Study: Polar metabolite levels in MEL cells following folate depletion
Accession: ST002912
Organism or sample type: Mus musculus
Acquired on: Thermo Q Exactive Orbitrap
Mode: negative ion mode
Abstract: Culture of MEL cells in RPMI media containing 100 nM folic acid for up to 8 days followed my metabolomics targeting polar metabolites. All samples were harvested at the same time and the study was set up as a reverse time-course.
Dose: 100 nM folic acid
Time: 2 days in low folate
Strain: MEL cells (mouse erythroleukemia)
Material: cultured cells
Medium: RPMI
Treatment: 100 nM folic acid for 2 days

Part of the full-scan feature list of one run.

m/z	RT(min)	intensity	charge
160.943	20.17	6.4e4	-
202.919	20.20	8.5e4	-
134.048	20.20	6.8e4	-
161.945	20.20	4.3e4	-
172.918	20.22	2.8e5	-
95.986	20.27	4.6e5	-
158.912	20.27	2.8e4	-
120.973	20.29	4.2e5	-
134.048	20.29	6.1e4	-
210.927	20.32	9.6e4	-
266.893	20.32	2.8e4	-
116.929	20.34	8.0e4	-
89.025	20.39	5.2e5	-
120.973	20.39	4.2e5	-
110.025	20.39	2.6e5	-
117.002	20.39	2.8e4	-
120.973	20.47	3.7e5	-
128.036	20.47	2.9e5	-
464.765	20.49	5.9e4	-
99.009	20.52	1.4e5	-
162.941	20.57	3.0e4	-
96.970	20.67	1.5e5	-
326.853	20.67	1.1e5	-
382.820	20.67	7.1e4	-
448.791	20.67	4.8e4	-
128.036	20.70	3.1e5	-
90.972	20.72	2.6e5	-
89.025	20.75	4.7e5	-
110.025	20.77	2.4e5	-
116.929	20.80	2.7e5	-
128.036	20.87	3.3e5	-
99.009	20.90	1.4e5	-
